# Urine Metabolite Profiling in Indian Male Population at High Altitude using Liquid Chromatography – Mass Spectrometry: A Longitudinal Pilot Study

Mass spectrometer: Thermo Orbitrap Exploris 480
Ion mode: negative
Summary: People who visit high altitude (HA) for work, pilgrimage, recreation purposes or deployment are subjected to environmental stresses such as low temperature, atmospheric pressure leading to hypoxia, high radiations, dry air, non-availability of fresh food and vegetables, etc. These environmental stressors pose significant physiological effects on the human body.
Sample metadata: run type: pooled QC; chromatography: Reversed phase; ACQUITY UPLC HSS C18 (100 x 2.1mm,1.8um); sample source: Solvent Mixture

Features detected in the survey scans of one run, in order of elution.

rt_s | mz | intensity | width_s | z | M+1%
301 | 386.1076 | 4.1e6 | 3 | - | -
301 | 217.0167 | 3.2e6 | 3 | - | -
301 | 108.0214 | 3.0e6 | 8 | - | -
301 | 287.1489 | 3.0e6 | 21 | - | -
301 | 150.0555 | 2.6e6 | 5 | - | -
301 | 401.1075 | 2.5e6 | 3 | - | -
301 | 363.1281 | 2.2e6 | 6 | - | -
302 | 179.0474 | 1.2e7 | 6 | - | -
302 | 226.3886 | 1.1e7 | 10 | - | -
302 | 215.0916 | 1.0e7 | 15 | - | -
302 | 385.1126 | 9.3e6 | 5 | - | -
302 | 293.1132 | 8.3e6 | 4 | - | -
302 | 194.0451 | 6.4e6 | 7 | - | -
302 | 160.0398 | 6.0e6 | 6 | - | -
302 | 333.1541 | 5.5e6 | 5 | - | -
302 | 283.9859 | 4.2e6 | 6 | - | -
302 | 129.0553 | 3.9e6 | 10 | - | -
302 | 214.0267 | 3.7e6 | 7 | - | -
302 | 421.1698 | 3.0e6 | 9 | - | -
302 | 272.1128 | 2.9e6 | 5 | - | -
302 | 321.0275 | 2.5e6 | 4 | - | -
303 | 373.0760 | 1.2e7 | 4 | - | -
303 | 221.9624 | 7.9e6 | 6 | - | -
303 | 228.0504 | 5.3e6 | 4 | - | -
303 | 434.1286 | 5.3e6 | 4 | - | -
303 | 348.1106 | 3.3e6 | 8 | - | -
303 | 256.1181 | 2.6e6 | 8 | - | -
304 | 248.0951 | 1.6e7 | 5 | - | -
304 | 560.1059 | 1.2e7 | 4 | 1 | 25
304 | 403.1953 | 8.2e6 | 5 | - | -
304 | 189.0761 | 7.7e6 | 6 | - | -
304 | 326.0327 | 4.8e6 | 3 | - | -
304 | 524.0782 | 3.8e6 | 8 | - | -
304 | 514.1366 | 3.6e6 | 4 | - | -
304 | 306.1004 | 3.1e6 | 6 | - | -
304 | 148.0399 | 2.9e6 | 8 | - | -
304 | 196.0429 | 2.8e6 | 7 | - | -
305 | 670.1720 | 1.6e7 | 4 | - | -
305 | 251.0121 | 1.1e7 | 7 | - | -
305 | 470.0677 | 9.9e6 | 9 | - | -
305 | 226.3911 | 6.5e6 | 11 | - | -
305 | 413.0408 | 5.2e6 | 5 | - | -
305 | 538.0685 | 4.9e6 | 8 | - | -
305 | 210.9936 | 2.7e6 | 8 | - | -
305 | 656.1268 | 2.4e6 | 4 | - | -
305 | 143.0345 | 2.4e6 | 13 | - | -
306 | 291.0533 | 1.0e7 | 8 | - | -
306 | 132.0450 | 9.4e6 | 7 | - | -
306 | 521.0850 | 9.3e6 | 6 | - | -
306 | 212.9983 | 7.3e6 | 9 | - | -
306 | 326.0869 | 3.6e6 | 4 | - | -
306 | 292.0849 | 3.5e6 | 5 | - | -
307 | 291.9580 | 1.7e7 | 8 | 1 | 10
307 | 399.0916 | 1.7e7 | 4 | - | -
307 | 212.0096 | 1.6e7 | 8 | - | -
307 | 554.0951 | 1.4e7 | 4 | - | -
307 | 612.1004 | 1.2e7 | 4 | 1 | 20
307 | 181.0499 | 7.5e6 | 6 | - | -
307 | 274.9857 | 6.5e6 | 5 | - | -
307 | 574.1579 | 6.4e6 | 11 | - | -
307 | 212.0113 | 6.2e6 | 7 | - | -
307 | 590.1530 | 5.7e6 | 10 | 1 | 30
307 | 658.1787 | 5.5e6 | 9 | 1 | 42
307 | 543.0362 | 5.4e6 | 5 | - | -
307 | 632.1630 | 5.0e6 | 7 | - | -
307 | 172.0972 | 4.4e6 | 6 | - | -
307 | 139.0396 | 3.9e6 | 5 | - | -
307 | 345.0537 | 3.0e6 | 6 | - | -
307 | 687.1412 | 2.6e6 | 5 | - | -
307 | 367.0655 | 2.5e6 | 4 | - | -
307 | 700.1032 | 2.2e6 | 8 | - | -
308 | 355.1020 | 2.0e7 | 5 | 1 | 14
308 | 345.1540 | 1.2e7 | 5 | 1 | 25
308 | 568.1108 | 1.1e7 | 8 | - | -
308 | 558.1629 | 9.4e6 | 4 | - | -
308 | 655.0459 | 8.6e6 | 8 | 1 | 34
308 | 543.1200 | 4.8e6 | 4 | - | -
308 | 442.0366 | 4.7e6 | 7 | - | -
308 | 729.1260 | 4.1e6 | 4 | - | -
308 | 580.0743 | 3.8e6 | 4 | - | -
308 | 229.0166 | 3.5e6 | 15 | - | -
308 | 570.1262 | 2.9e6 | 8 | - | -
308 | 602.1162 | 2.8e6 | 5 | - | -
308 | 531.1092 | 2.6e6 | 5 | - | -
308 | 618.1846 | 2.5e6 | 6 | - | -
309 | 569.1053 | 1.8e7 | 5 | 1 | 34
309 | 356.0973 | 1.4e7 | 6 | 1 | 16
309 | 303.1087 | 1.3e7 | 5 | - | -
309 | 620.1566 | 1.1e7 | 4 | - | -
309 | 672.0723 | 9.9e6 | 8 | 1 | 28
309 | 407.1477 | 8.3e6 | 3 | - | -
309 | 334.1317 | 8.2e6 | 6 | 1 | 20
309 | 515.0415 | 8.0e6 | 5 | - | -
309 | 652.1432 | 6.6e6 | 6 | 1 | 32
309 | 628.1317 | 5.1e6 | 5 | 1 | 31
309 | 576.1734 | 3.7e6 | 7 | - | -
309 | 169.0500 | 3.6e6 | 4 | - | -
309 | 574.1215 | 3.2e6 | 4 | - | -
309 | 211.9870 | 2.2e6 | 8 | - | -
310 | 179.0343 | 1.2e7 | 5 | - | -
310 | 445.2061 | 1.0e7 | 6 | 1 | 29
310 | 614.1524 | 9.9e6 | 10 | - | -
310 | 446.9920 | 9.7e6 | 10 | - | -
310 | 658.2152 | 9.5e6 | 5 | 1 | 35
310 | 256.9752 | 7.5e6 | 5 | - | -
310 | 286.0743 | 5.9e6 | 5 | - | -
310 | 660.1946 | 5.6e6 | 8 | 1 | 37
310 | 534.1265 | 5.3e6 | 5 | - | -
310 | 340.0659 | 4.8e6 | 4 | - | -
310 | 571.1693 | 4.7e6 | 4 | - | -
310 | 361.1125 | 4.5e6 | 5 | - | -
310 | 630.1837 | 4.2e6 | 5 | - | -
310 | 612.1366 | 3.5e6 | 8 | - | -
310 | 199.8042 | 3.4e6 | 4 | - | -
310 | 201.0761 | 3.2e6 | 14 | - | -
310 | 638.0189 | 2.8e6 | 6 | - | -
310 | 592.1681 | 2.4e6 | 5 | - | -
310 | 228.0869 | 2.2e6 | 6 | - | -
311 | 616.1683 | 7.1e6 | 9 | 1 | 41
311 | 197.9859 | 6.8e6 | 6 | - | -
311 | 246.9908 | 6.6e6 | 9 | - | -
311 | 195.8101 | 6.1e6 | 4 | - | -
311 | 347.1333 | 5.1e6 | 5 | - | -
311 | 560.1424 | 3.6e6 | 4 | - | -
311 | 319.0481 | 2.9e6 | 4 | - | -
311 | 604.1320 | 2.5e6 | 8 | - | -
311 | 391.1593 | 2.3e6 | 7 | - | -
311 | 358.1606 | 2.3e6 | 4 | - | -
312 | 239.0552 | 1.9e7 | 4 | - | -
312 | 321.1179 | 1.2e7 | 6 | - | -
312 | 303.1437 | 1.1e7 | 5 | - | -
312 | 259.1176 | 9.2e6 | 5 | - | -
312 | 289.0012 | 8.0e6 | 4 | - | -
312 | 584.1058 | 7.1e6 | 6 | - | -
312 | 498.0932 | 6.5e6 | 5 | - | -
312 | 222.0763 | 6.0e6 | 4 | - | -
312 | 439.1342 | 3.2e6 | 6 | - | -
312 | 391.1230 | 3.0e6 | 11 | - | -
313 | 300.0172 | 1.9e7 | 5 | - | -
313 | 569.1424 | 1.8e7 | 4 | - | -
313 | 564.1269 | 8.9e6 | 4 | - | -
313 | 625.2590 | 7.2e6 | 6 | - | -
313 | 246.0974 | 5.5e6 | 3 | - | -
313 | 609.2639 | 5.1e6 | 4 | - | -
313 | 242.0119 | 5.0e6 | 7 | - | -
313 | 258.0972 | 3.8e6 | 5 | - | -
313 | 667.2692 | 3.4e6 | 8 | - | -
313 | 461.1648 | 2.9e6 | 12 | - | -
313 | 227.0011 | 2.9e6 | 9 | - | -
313 | 639.2381 | 2.6e6 | 6 | - | -
313 | 611.2432 | 2.4e6 | 8 | - | -
313 | 167.0377 | 2.4e6 | 7 | - | -
314 | 165.0187 | 1.9e7 | 5 | - | -
314 | 245.0921 | 1.4e7 | 5 | - | -
314 | 605.1965 | 9.8e6 | 4 | - | -
314 | 231.0323 | 6.5e6 | 7 | - | -
314 | 623.2431 | 6.1e6 | 7 | - | -
314 | 121.0292 | 5.9e6 | 5 | - | -
314 | 626.2624 | 4.8e6 | 5 | - | -
314 | 327.0709 | 3.5e6 | 6 | - | -
314 | 577.2127 | 3.1e6 | 4 | - | -
314 | 131.8037 | 2.4e6 | 4 | - | -
315 | 264.1000 | 1.7e7 | 6 | - | -
315 | 127.0509 | 9.2e6 | 6 | - | -
315 | 369.0270 | 7.5e6 | 9 | - | -
315 | 633.1372 | 3.4e6 | 5 | - | -
315 | 299.0792 | 2.9e6 | 7 | - | -
315 | 361.0695 | 2.9e6 | 7 | - | -
315 | 526.1116 | 2.8e6 | 6 | - | -
316 | 567.1266 | 1.5e7 | 4 | - | -
316 | 226.3884 | 9.7e6 | 6 | - | -
316 | 549.1943 | 8.5e6 | 7 | 1 | 31
316 | 313.1030 | 7.5e6 | 5 | - | -
316 | 467.1112 | 5.3e6 | 5 | - | -
316 | 279.0974 | 4.6e6 | 5 | - | -
316 | 230.1024 | 3.2e6 | 6 | - | -
316 | 509.1214 | 3.1e6 | 5 | - | -
317 | 245.0114 | 9.1e6 | 6 | - | -
317 | 621.2276 | 7.6e6 | 5 | - | -
317 | 665.2538 | 6.4e6 | 7 | 1 | 31
317 | 571.2308 | 6.2e6 | 5 | - | -
317 | 357.0812 | 5.3e6 | 5 | - | -
317 | 624.2463 | 2.3e6 | 5 | - | -
318 | 609.2278 | 1.1e7 | 5 | 1 | 38
318 | 616.1074 | 1.0e7 | 4 | - | -
318 | 332.0797 | 7.9e6 | 4 | - | -
318 | 307.1209 | 7.9e6 | 5 | - | -
318 | 347.0968 | 7.7e6 | 8 | - | -
318 | 233.1021 | 7.4e6 | 5 | - | -
318 | 317.0324 | 6.2e6 | 4 | - | -
318 | 628.1317 | 5.4e6 | 4 | - | -
318 | 213.0010 | 5.4e6 | 6 | - | -
318 | 545.0884 | 4.6e6 | 4 | - | -
318 | 115.0762 | 4.2e6 | 9 | - | -
318 | 627.2747 | 3.8e6 | 5 | - | -
318 | 585.2277 | 3.6e6 | 6 | - | -
318 | 572.1056 | 3.4e6 | 3 | - | -
319 | 257.1021 | 1.8e7 | 5 | - | -
319 | 345.1176 | 1.7e7 | 4 | - | -
319 | 259.0271 | 1.6e7 | 5 | 1 | 13
319 | 128.0350 | 1.0e7 | 26 | - | -
319 | 425.1408 | 1.0e7 | 4 | - | -
319 | 336.0712 | 8.7e6 | 4 | - | -
319 | 339.0277 | 8.3e6 | 5 | - | -
319 | 638.1498 | 6.7e6 | 4 | - | -
319 | 291.0168 | 6.1e6 | 5 | - | -
319 | 590.1527 | 5.6e6 | 6 | 1 | 24
319 | 220.0606 | 5.6e6 | 7 | - | -
319 | 443.0636 | 5.4e6 | 4 | - | -
319 | 549.0799 | 5.3e6 | 4 | - | -
319 | 558.1266 | 5.1e6 | 3 | - | -
319 | 343.0656 | 5.1e6 | 6 | - | -
319 | 389.1073 | 4.0e6 | 9 | - | -
319 | 446.9920 | 3.1e6 | 6 | - | -
319 | 689.1204 | 3.0e6 | 4 | - | -
319 | 287.1237 | 2.5e6 | 4 | - | -
319 | 534.1268 | 2.3e6 | 4 | - | -
319 | 272.0223 | 2.3e6 | 4 | - | -
320 | 363.1645 | 1.6e7 | 8 | 1 | 19
320 | 230.9959 | 1.3e7 | 5 | 1 | 9
320 | 576.1735 | 8.4e6 | 4 | 1 | 28
320 | 614.1526 | 7.6e6 | 7 | 1 | 23
320 | 345.1540 | 7.4e6 | 10 | 1 | 19
320 | 315.0710 | 7.1e6 | 4 | - | -
320 | 612.1365 | 5.9e6 | 5 | - | -
320 | 279.0533 | 4.7e6 | 5 | - | -
320 | 596.1058 | 4.1e6 | 4 | - | -
320 | 451.0994 | 4.0e6 | 5 | - | -
320 | 300.0535 | 3.6e6 | 5 | - | -
320 | 439.1357 | 3.5e6 | 4 | - | -
320 | 145.0502 | 3.3e6 | 54 | - | -
320 | 189.1125 | 3.2e6 | 7 | - | -
320 | 277.0918 | 3.0e6 | 4 | - | -
320 | 618.1842 | 2.9e6 | 6 | - | -
320 | 255.0864 | 2.9e6 | 7 | - | -
320 | 399.1869 | 2.8e6 | 4 | - | -
320 | 264.9834 | 2.5e6 | 7 | - | -
321 | 399.1280 | 1.9e7 | 5 | 1 | 19
321 | 403.1956 | 5.6e6 | 6 | - | -
321 | 199.8041 | 5.2e6 | 5 | - | -
321 | 130.0870 | 4.7e6 | 5 | - | -
321 | 347.1696 | 3.7e6 | 5 | - | -
321 | 225.0760 | 3.7e6 | 5 | - | -
321 | 242.1024 | 2.8e6 | 5 | - | -
321 | 271.0271 | 2.7e6 | 8 | - | -
321 | 319.1386 | 2.6e6 | 8 | - | -
321 | 202.0713 | 2.2e6 | 6 | - | -
322 | 179.0343 | 1.1e7 | 5 | - | -
322 | 356.1053 | 7.9e6 | 5 | - | -
322 | 568.1109 | 5.9e6 | 5 | - | -
322 | 539.1318 | 5.6e6 | 6 | - | -
322 | 554.0954 | 5.1e6 | 5 | - | -
322 | 488.0306 | 3.4e6 | 5 | - | -
322 | 163.0394 | 2.4e6 | 7 | - | -
323 | 180.0659 | 1.6e7 | 5 | - | -
323 | 597.2281 | 1.0e7 | 4 | 1 | 28
323 | 301.1281 | 8.9e6 | 11 | - | -
323 | 339.0707 | 5.1e6 | 8 | - | -
323 | 153.0187 | 5.0e6 | 4 | - | -
323 | 322.0954 | 4.9e6 | 5 | - | -
323 | 249.0064 | 4.1e6 | 5 | - | -
323 | 587.2802 | 3.3e6 | 5 | - | -
323 | 455.1541 | 2.6e6 | 5 | - | -
324 | 303.1438 | 1.4e7 | 7 | 1 | 17
324 | 197.8072 | 1.4e7 | 11 | - | -
324 | 505.2280 | 1.1e7 | 5 | 1 | 30
324 | 195.8101 | 9.9e6 | 12 | - | -
324 | 405.1749 | 9.6e6 | 14 | - | -
324 | 127.0510 | 4.8e6 | 4 | - | -
324 | 242.1156 | 4.5e6 | 5 | - | -
324 | 223.1079 | 3.9e6 | 5 | - | -
324 | 401.9595 | 3.3e6 | 5 | - | -
324 | 616.1687 | 3.0e6 | 12 | - | -
324 | 403.9563 | 3.0e6 | 5 | - | -
324 | 280.0308 | 2.8e6 | 4 | - | -
324 | 319.0118 | 2.8e6 | 6 | - | -
324 | 601.2599 | 2.6e6 | 4 | - | -
324 | 401.1546 | 2.5e6 | 6 | - | -
324 | 645.2856 | 2.3e6 | 4 | - | -
325 | 153.0188 | 1.1e7 | 4 | - | -
325 | 119.0347 | 9.8e6 | 33 | - | -
325 | 342.1001 | 5.4e6 | 4 | - | -
325 | 343.1021 | 4.6e6 | 6 | - | -
325 | 595.2124 | 4.2e6 | 4 | - | -
325 | 643.3060 | 3.8e6 | 5 | - | -
325 | 415.1593 | 3.4e6 | 6 | - | -
325 | 175.0969 | 2.7e6 | 12 | - | -
325 | 614.1886 | 2.7e6 | 6 | - | -
325 | 643.2698 | 2.4e6 | 4 | - | -
326 | 375.1285 | 1.5e7 | 5 | 1 | 22
326 | 128.0350 | 1.2e7 | 65 | - | -
326 | 239.9963 | 1.1e7 | 5 | - | -
326 | 126.0306 | 8.6e6 | 41 | - | -
326 | 191.0343 | 8.5e6 | 4 | - | -
326 | 353.0864 | 5.8e6 | 6 | - | -
326 | 231.0864 | 4.6e6 | 6 | - | -
326 | 256.9752 | 3.9e6 | 5 | - | -
326 | 234.0796 | 3.6e6 | 5 | - | -
326 | 292.0851 | 3.3e6 | 5 | - | -
326 | 503.2128 | 3.3e6 | 4 | - | -
326 | 340.0529 | 3.1e6 | 4 | - | -
326 | 235.0636 | 2.8e6 | 4 | - | -
326 | 621.2275 | 2.6e6 | 4 | - | -
326 | 290.1056 | 2.6e6 | 4 | - | -
326 | 570.1268 | 2.5e6 | 5 | - | -
326 | 367.1018 | 2.5e6 | 8 | - | -
327 | 409.1521 | 1.4e7 | 4 | 1 | 15
327 | 162.0224 | 1.3e7 | 5 | - | -
327 | 257.1021 | 8.9e6 | 15 | 1 | 11
327 | 335.1335 | 7.3e6 | 5 | - | -
327 | 173.0813 | 6.6e6 | 7 | - | -
327 | 301.0853 | 5.5e6 | 4 | - | -
327 | 329.0865 | 5.3e6 | 5 | - | -
327 | 170.0816 | 4.6e6 | 6 | - | -
327 | 341.1227 | 4.4e6 | 5 | - | -
327 | 210.0764 | 4.2e6 | 4 | - | -
327 | 344.1813 | 3.0e6 | 7 | - | -
327 | 340.1022 | 2.3e6 | 4 | - | -
327 | 713.2234 | 2.2e6 | 6 | - | -
328 | 157.0500 | 1.8e7 | 4 | - | -
328 | 277.0012 | 1.2e7 | 5 | - | -
328 | 246.9908 | 1.1e7 | 6 | - | -
328 | 134.0607 | 1.1e7 | 26 | - | -
328 | 302.1233 | 8.5e6 | 5 | - | -
328 | 421.1631 | 7.4e6 | 4 | - | -
328 | 377.0896 | 6.5e6 | 7 | 1 | 20
328 | 231.0323 | 6.1e6 | 5 | - | -
328 | 287.1489 | 4.8e6 | 47 | - | -
328 | 187.0968 | 4.2e6 | 18 | - | -
328 | 337.0553 | 3.2e6 | 4 | - | -
328 | 209.0446 | 2.7e6 | 6 | - | -
328 | 278.9992 | 2.5e6 | 7 | - | -
329 | 287.1237 | 1.7e7 | 5 | 1 | 11
329 | 269.1133 | 1.4e7 | 5 | 1 | 18
329 | 119.0347 | 9.1e6 | 12 | - | -
329 | 113.0605 | 8.2e6 | 4 | - | -
329 | 247.0271 | 7.0e6 | 6 | - | -
329 | 561.1374 | 5.3e6 | 4 | - | -
329 | 500.1324 | 5.1e6 | 5 | - | -
329 | 382.0764 | 5.0e6 | 5 | - | -
329 | 282.0794 | 4.6e6 | 5 | - | -
329 | 107.0500 | 3.6e6 | 5 | - | -
329 | 252.9837 | 3.5e6 | 5 | - | -
329 | 313.1393 | 3.2e6 | 5 | - | -
329 | 244.1544 | 3.0e6 | 4 | - | -
330 | 218.9960 | 1.4e7 | 6 | 1 | 8
330 | 383.0967 | 1.1e7 | 5 | 1 | 20
330 | 222.0399 | 6.9e6 | 5 | - | -
330 | 457.1129 | 6.1e6 | 5 | - | -
330 | 619.2120 | 4.8e6 | 5 | - | -
330 | 274.0060 | 4.5e6 | 5 | - | -
330 | 161.0238 | 4.4e6 | 6 | - | -
330 | 165.0551 | 4.3e6 | 5 | - | -
330 | 391.0785 | 4.1e6 | 5 | - | -
330 | 229.0166 | 3.8e6 | 5 | - | -
330 | 178.0265 | 3.7e6 | 5 | - | -
330 | 533.1426 | 3.4e6 | 4 | - | -
330 | 677.1730 | 2.9e6 | 10 | - | -
330 | 134.0369 | 2.2e6 | 5 | - | -
331 | 240.9803 | 1.8e7 | 5 | 1 | 10
331 | 179.0706 | 1.4e7 | 5 | - | -
331 | 113.0242 | 1.2e7 | 6 | - | -
331 | 727.2070 | 8.5e6 | 5 | - | -
331 | 568.1108 | 7.8e6 | 5 | - | -
331 | 655.1858 | 7.2e6 | 4 | - | -
331 | 269.0657 | 7.1e6 | 4 | - | -
331 | 755.2737 | 7.0e6 | 5 | - | -
331 | 725.1911 | 6.8e6 | 5 | 1 | 28
331 | 304.0848 | 3.5e6 | 7 | - | -
331 | 731.2380 | 3.3e6 | 5 | - | -
331 | 601.1211 | 3.2e6 | 4 | - | -
331 | 695.1800 | 3.0e6 | 5 | - | -
331 | 366.1212 | 2.8e6 | 5 | - | -
331 | 325.0916 | 2.5e6 | 5 | - | -
331 | 262.0744 | 2.5e6 | 11 | - | -
331 | 645.1102 | 2.4e6 | 5 | - | -
331 | 246.0110 | 2.3e6 | 4 | - | -
332 | 645.1835 | 1.4e7 | 5 | 1 | 28
332 | 194.0451 | 9.8e6 | 6 | - | -
332 | 248.0952 | 8.7e6 | 5 | - | -
332 | 379.1594 | 7.8e6 | 9 | 1 | 18
332 | 435.1395 | 5.8e6 | 4 | - | -
332 | 715.2429 | 5.7e6 | 6 | 1 | 50
332 | 223.0603 | 5.0e6 | 4 | - | -
332 | 183.0291 | 4.7e6 | 5 | - | -
332 | 359.0969 | 4.7e6 | 6 | - | -
332 | 285.1333 | 4.1e6 | 6 | - | -
332 | 327.0709 | 3.7e6 | 5 | - | -
332 | 285.1697 | 3.0e6 | 5 | - | -
332 | 584.1056 | 2.8e6 | 4 | - | -
333 | 357.0812 | 1.5e7 | 4 | - | -
333 | 201.1124 | 1.4e7 | 4 | - | -
333 | 612.1732 | 1.2e7 | 5 | 1 | 31
333 | 799.3364 | 1.1e7 | 5 | - | -
333 | 339.0707 | 1.0e7 | 5 | - | -
333 | 633.1835 | 9.8e6 | 4 | 1 | 28
333 | 195.0655 | 7.0e6 | 5 | - | -
333 | 294.1005 | 6.0e6 | 6 | 1 | 21
333 | 202.0536 | 5.6e6 | 5 | - | -
333 | 771.2690 | 3.7e6 | 4 | - | -
